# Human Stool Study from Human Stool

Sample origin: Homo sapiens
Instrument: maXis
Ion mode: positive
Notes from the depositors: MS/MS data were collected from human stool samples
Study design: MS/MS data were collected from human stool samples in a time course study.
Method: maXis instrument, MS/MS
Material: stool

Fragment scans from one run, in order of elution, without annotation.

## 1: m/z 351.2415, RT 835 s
#1 102.0885: 267
#2 104.0155: 235
#3 107.0991: 227
#4 109.0934: 251
#5 115.0841: 223
#6 137.0962: 243
#7 159.0067: 231
#8 176.0666: 247
#9 201.1631: 318
#10 207.0573: 287
#11 214.2176: 255
#12 215.1842: 247
#13 243.1308: 263
#14 257.2493: 223
#15 273.8873: 243
#16 284.2888: 999
#17 306.1307: 251
#18 306.2176: 211
#19 320.2072: 271
#20 334.1530: 223
#21 349.1703: 378
#22 349.2510: 310

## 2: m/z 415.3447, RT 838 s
#1 107.0825: 119
#2 123.0889: 116
#3 135.0735: 158
#4 146.0717: 108
#5 149.0915: 198
#6 150.0955: 173
#7 151.0331: 106
#8 151.0706: 999
#9 152.0740: 372
#10 161.1339: 190
#11 163.1156: 108
#12 165.0869: 141
#13 176.0811: 146
#14 177.0857: 381
#15 178.0923: 187
#16 191.1020: 415
#17 205.0453: 120
#18 205.1156: 135
#19 372.1806: 109
#20 413.2804: 190
#21 413.3155: 123
#22 415.3399: 146

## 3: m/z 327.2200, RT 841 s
#1 109.1014: 64
#2 115.9626: 78
#3 121.0990: 60
#4 169.0609: 55
#5 175.8500: 56
#6 202.8633: 95
#7 203.8828: 63
#8 206.0941: 69
#9 215.8831: 148
#10 220.8612: 98
#11 225.9311: 60
#12 230.8831: 87
#13 232.8645: 56
#14 233.9028: 82
#15 243.8964: 56
#16 253.1526: 56
#17 256.8791: 56
#18 268.0463: 56
#19 285.3130: 66
#20 288.9709: 64
#21 312.2113: 56
#22 327.2200: 999

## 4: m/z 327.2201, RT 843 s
#1 115.9631: 137
#2 132.9899: 95
#3 158.9634: 95
#4 193.8703: 92
#5 197.0829: 101
#6 200.1110: 95
#7 210.8731: 132
#8 214.1319: 100
#9 215.8811: 130
#10 217.8749: 94
#11 220.8650: 156
#12 222.8489: 129
#13 227.2891: 95
#14 230.8769: 95
#15 233.8966: 100
#16 247.8699: 111
#17 256.2485: 129
#18 261.8902: 126
#19 263.8835: 91
#20 284.2883: 207
#21 325.2014: 246
#22 327.2195: 999

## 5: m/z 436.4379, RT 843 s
#1 83.8968: 55
#2 107.0472: 44
#3 109.1012: 60
#4 114.1303: 44
#5 149.0211: 134
#6 194.1472: 49
#7 196.0435: 46
#8 208.2056: 46
#9 210.0820: 57
#10 231.1108: 58
#11 238.2421: 48
#12 241.0638: 45
#13 292.2844: 46
#14 293.1992: 51
#15 295.3098: 48
#16 320.3257: 83
#17 375.3809: 51
#18 379.1412: 51
#19 418.4059: 63
#20 418.4374: 61
#21 424.8874: 53
#22 436.4357: 999

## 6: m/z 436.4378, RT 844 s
#1 48.0590: 46
#2 94.0681: 46
#3 109.1012: 54
#4 115.0729: 47
#5 137.1339: 47
#6 143.1599: 50
#7 158.9984: 52
#8 160.0959: 49
#9 178.9099: 47
#10 180.0016: 50
#11 180.0949: 50
#12 218.1881: 54
#13 252.8105: 47
#14 283.0940: 47
#15 292.2911: 64
#16 310.3420: 48
#17 329.2498: 49
#18 339.3493: 58
#19 389.3362: 48
#20 418.1090: 51
#21 418.4313: 66
#22 436.4380: 999

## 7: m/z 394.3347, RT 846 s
#1 134.0925: 140
#2 135.0950: 19
#3 140.1579: 12
#4 145.0976: 10
#5 150.0647: 10
#6 170.9683: 10
#7 176.0950: 12
#8 200.8965: 11
#9 251.1560: 10
#10 254.1337: 11
#11 256.2516: 10
#12 299.0760: 9
#13 302.0189: 10
#14 303.2326: 10
#15 313.1248: 10
#16 322.2412: 94
#17 323.2460: 62
#18 324.2500: 25
#19 331.1728: 10
#20 365.1653: 10
#21 379.8231: 10
#22 394.3360: 999

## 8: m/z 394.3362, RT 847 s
#1 106.0616: 12
#2 134.0931: 219
#3 135.0965: 17
#4 322.2437: 78
#5 323.2492: 52
#6 324.2513: 12
#7 394.3361: 999

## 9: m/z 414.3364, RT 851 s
#1 50.0270: 77
#2 91.0695: 73
#3 105.0737: 93
#4 107.0470: 74
#5 122.0717: 78
#6 123.0723: 155
#7 150.0629: 187
#8 151.0697: 999
#9 152.0744: 343
#10 159.1109: 78
#11 163.0717: 97
#12 164.0905: 97
#13 166.0832: 107
#14 173.0847: 90
#15 191.1022: 357
#16 192.1034: 112
#17 206.1230: 132
#18 207.1374: 77
#19 217.1203: 153
#20 218.9812: 76
#21 368.3251: 83
#22 414.3349: 318

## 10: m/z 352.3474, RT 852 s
#1 109.0947: 65
#2 114.1238: 73
#3 156.1387: 70
#4 167.0271: 93
#5 171.1080: 72
#6 180.1292: 68
#7 198.1218: 79
#8 205.1126: 84
#9 210.1910: 72
#10 231.1344: 84
#11 239.1105: 78
#12 243.1694: 69
#13 243.2252: 138
#14 266.2743: 74
#15 279.1109: 91
#16 287.0838: 86
#17 289.2298: 73
#18 305.1545: 100
#19 306.2433: 91
#20 323.0746: 74
#21 350.2348: 110
#22 352.3445: 999

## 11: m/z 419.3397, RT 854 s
#1 111.0399: 43
#2 125.0560: 45
#3 153.0497: 999
#4 154.0547: 135
#5 365.2339: 63
#6 419.3388: 195

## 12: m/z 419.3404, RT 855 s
#1 111.0377: 34
#2 125.0561: 57
#3 141.0509: 48
#4 153.0502: 999
#5 154.0525: 105
#6 419.3422: 114

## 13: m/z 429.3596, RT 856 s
#1 135.0752: 114
#2 149.0938: 161
#3 158.9609: 73
#4 163.1059: 287
#5 165.0854: 999
#6 166.0923: 154
#7 172.0849: 66
#8 173.1304: 84
#9 175.1057: 105
#10 177.0860: 276
#11 177.1257: 129
#12 187.1039: 105
#13 191.1038: 200
#14 201.1209: 70
#15 205.1185: 193
#16 219.1321: 85
#17 233.1473: 70
#18 247.1531: 93
#19 303.2194: 63
#20 427.2964: 79
#21 427.3324: 68
#22 429.3618: 78

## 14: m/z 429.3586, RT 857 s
#1 109.0960: 69
#2 137.0918: 119
#3 139.0722: 66
#4 149.0919: 197
#5 163.1059: 84
#6 165.0848: 999
#7 166.0909: 130
#8 175.1048: 72
#9 177.0845: 134
#10 178.1233: 55
#11 187.1052: 82
#12 191.0997: 255
#13 192.1007: 70
#14 201.1232: 105
#15 205.1139: 110
#16 219.1302: 114
#17 233.1433: 59
#18 247.1575: 113
#19 262.1773: 75
#20 427.3157: 85
#21 427.3604: 55
#22 429.3552: 84

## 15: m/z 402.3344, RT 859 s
#1 65.0057: 107
#2 107.9721: 125
#3 108.0531: 171
#4 123.1344: 110
#5 135.0777: 105
#6 136.0468: 350
#7 137.0551: 999
#8 138.0602: 403
#9 139.0548: 117
#10 147.1103: 117
#11 149.0529: 105
#12 163.0764: 168
#13 168.0302: 104
#14 172.1169: 115
#15 177.0845: 761
#16 191.1020: 227
#17 221.1272: 112
#18 284.2913: 110
#19 317.1633: 113
#20 326.2687: 117
#21 400.3521: 110
#22 402.3345: 455

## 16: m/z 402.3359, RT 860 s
#1 108.0572: 159
#2 109.0608: 149
#3 121.0605: 156
#4 123.0387: 127
#5 136.0444: 470
#6 137.0544: 999
#7 138.0612: 424
#8 139.0629: 136
#9 144.0527: 85
#10 149.0540: 139
#11 161.1279: 119
#12 163.0694: 166
#13 176.0748: 83
#14 177.0848: 738
#15 178.0869: 140
#16 191.0983: 115
#17 192.1273: 87
#18 231.0617: 86
#19 237.1044: 93
#20 309.2524: 83
#21 361.0805: 91
#22 402.3389: 250

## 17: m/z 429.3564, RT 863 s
#1 139.0697: 61
#2 149.0889: 221
#3 163.1061: 201
#4 165.0846: 999
#5 166.0886: 146
#6 167.0640: 112
#7 175.1051: 54
#8 177.0837: 159
#9 177.1174: 62
#10 187.1043: 71
#11 189.1198: 60
#12 191.0990: 138
#13 202.1249: 51
#14 203.1004: 53
#15 205.1153: 153
#16 206.1137: 62
#17 219.1290: 150
#18 233.1460: 58
#19 247.1615: 59
#20 303.2201: 58
#21 401.3257: 61
#22 429.3580: 91

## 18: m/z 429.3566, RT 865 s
#1 133.0988: 111
#2 135.0757: 66
#3 137.0913: 64
#4 145.0957: 61
#5 149.0913: 163
#6 151.0706: 132
#7 163.1069: 156
#8 165.0840: 999
#9 166.0904: 173
#10 167.0640: 123
#11 175.1062: 180
#12 177.0838: 227
#13 177.1192: 61
#14 190.0923: 76
#15 191.0997: 186
#16 201.1199: 73
#17 205.1153: 159
#18 219.1296: 73
#19 233.1444: 69
#20 261.1804: 62
#21 401.3204: 63
#22 429.3558: 121

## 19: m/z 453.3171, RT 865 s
#1 47.0716: 33
#2 187.0287: 999
#3 187.0641: 33
#4 188.0342: 96
#5 200.2301: 30
#6 205.0375: 47
#7 257.1504: 33
#8 325.9982: 32
#9 453.3225: 134

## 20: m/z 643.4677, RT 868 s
#1 101.0635: 97
#2 132.0802: 87
#3 141.0782: 99
#4 158.9570: 104
#5 169.1160: 106
#6 227.0271: 127
#7 229.1789: 108
#8 279.1955: 99
#9 307.1744: 97
#10 349.2119: 99
#11 349.2639: 94
#12 372.8747: 94
#13 423.0992: 108
#14 432.2452: 88
#15 445.1762: 90
#16 449.6539: 94
#17 475.3381: 87
#18 480.3305: 94
#19 505.3262: 122
#20 591.4952: 108
#21 641.4562: 187
#22 643.4653: 999

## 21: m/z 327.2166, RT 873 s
#1 98.9597: 98
#2 115.9563: 87
#3 116.9666: 104
#4 117.0634: 90
#5 147.1120: 86
#6 175.1107: 87
#7 194.8800: 98
#8 202.8636: 150
#9 210.8743: 99
#10 214.1357: 89
#11 215.8777: 140
#12 222.8481: 120
#13 230.8569: 93
#14 233.8906: 174
#15 235.8873: 156
#16 236.8612: 95
#17 240.2444: 101
#18 248.2056: 90
#19 261.8898: 201
#20 279.0891: 87
#21 325.1984: 90
#22 327.2176: 999

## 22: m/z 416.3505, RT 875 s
#1 122.0667: 34
#2 123.0771: 40
#3 124.0776: 53
#4 135.0737: 53
#5 137.0544: 52
#6 149.0905: 43
#7 150.0612: 189
#8 151.0703: 999
#9 152.0747: 104
#10 163.0683: 68
#11 164.0764: 51
#12 177.0844: 53
#13 191.0982: 173
#14 205.1170: 36
#15 206.1319: 31
#16 416.3503: 348

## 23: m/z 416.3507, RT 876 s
#1 107.0457: 41
#2 122.0685: 41
#3 123.0751: 47
#4 150.0630: 218
#5 151.0698: 999
#6 152.0749: 143
#7 164.0772: 46
#8 177.0846: 74
#9 191.0991: 245
#10 192.1030: 33
#11 416.3494: 207

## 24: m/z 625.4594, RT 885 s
#1 163.1041: 120
#2 183.0670: 107
#3 209.1037: 116
#4 214.0783: 150
#5 219.0245: 124
#6 261.1394: 122
#7 276.1557: 143
#8 289.1747: 107
#9 317.6906: 120
#10 332.2318: 234
#11 351.9633: 114
#12 353.9463: 107
#13 401.1746: 126
#14 406.0184: 133
#15 494.2496: 169
#16 538.1818: 118
#17 564.2059: 120
#18 622.0129: 183
#19 623.3498: 230
#20 623.4376: 322
#21 623.5233: 202
#22 625.4605: 999

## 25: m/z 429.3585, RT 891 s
#1 109.0958: 169
#2 135.0741: 114
#3 149.0924: 202
#4 163.1056: 148
#5 164.0758: 208
#6 164.1068: 131
#7 165.0859: 999
#8 165.1286: 104
#9 166.0915: 175
#10 173.0920: 127
#11 175.1046: 101
#12 176.0861: 97
#13 177.0849: 128
#14 179.1457: 94
#15 187.0990: 131
#16 187.1421: 128
#17 191.0977: 169
#18 205.1166: 367
#19 219.1248: 94
#20 247.8029: 102
#21 317.2393: 131
#22 427.2923: 108

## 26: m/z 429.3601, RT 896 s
#1 135.0774: 45
#2 136.0834: 57
#3 137.0929: 129
#4 138.0973: 47
#5 149.0903: 66
#6 159.1100: 56
#7 163.1072: 146
#8 164.0786: 89
#9 165.0861: 999
#10 166.0892: 127
#11 174.0990: 37
#12 175.1086: 49
#13 177.0883: 193
#14 177.1216: 40
#15 187.1048: 49
#16 191.1010: 182
#17 201.1247: 41
#18 205.1152: 99
#19 219.1320: 52
#20 233.1449: 97
#21 317.2358: 52
#22 429.3626: 73

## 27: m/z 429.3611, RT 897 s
#1 149.0925: 126
#2 151.0688: 61
#3 163.1074: 130
#4 164.0781: 121
#5 165.0861: 999
#6 166.0891: 93
#7 173.1248: 74
#8 175.1082: 66
#9 177.0872: 187
#10 177.1231: 73
#11 178.0906: 50
#12 179.1006: 60
#13 187.1039: 55
#14 189.1201: 123
#15 191.1007: 103
#16 192.1048: 62
#17 203.1353: 77
#18 204.1050: 50
#19 205.1159: 327
#20 206.1202: 56
#21 219.1304: 97
#22 429.3649: 77

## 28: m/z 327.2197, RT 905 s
#1 95.0851: 106
#2 115.9597: 157
#3 117.9562: 120
#4 119.0841: 127
#5 125.0860: 103
#6 150.9694: 110
#7 173.1271: 103
#8 197.1055: 112
#9 215.8806: 148
#10 215.9131: 119
#11 220.8628: 138
#12 228.8930: 117
#13 229.8889: 105
#14 230.8691: 148
#15 231.8824: 105
#16 235.8928: 187
#17 243.8784: 178
#18 257.0904: 127
#19 263.0578: 127
#20 320.9394: 119
#21 325.2067: 380
#22 327.2205: 999

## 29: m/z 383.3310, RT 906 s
#1 67.0377: 37
#2 101.8654: 36
#3 146.0918: 31
#4 172.0978: 37
#5 172.1269: 36
#6 173.1088: 39
#7 174.1128: 115
#8 175.1073: 32
#9 186.1111: 73
#10 187.1172: 638
#11 188.1210: 91
#12 189.1242: 36
#13 199.1175: 50
#14 200.1217: 44
#15 213.1289: 78
#16 233.0431: 45
#17 255.1011: 42
#18 328.8609: 39
#19 340.1852: 31
#20 368.3090: 150
#21 381.3356: 33
#22 383.3308: 999

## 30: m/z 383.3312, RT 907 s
#1 121.1033: 22
#2 174.1103: 54
#3 185.1047: 20
#4 186.1099: 86
#5 186.9269: 21
#6 187.0839: 21
#7 187.1170: 636
#8 187.8241: 22
#9 188.1210: 105
#10 198.1170: 21
#11 199.1191: 41
#12 200.1185: 20
#13 201.1304: 30
#14 213.1325: 74
#15 214.0362: 20
#16 214.1380: 30
#17 215.1415: 20
#18 232.0397: 23
#19 241.0178: 21
#20 368.3075: 140
#21 369.3160: 36
#22 383.3318: 999
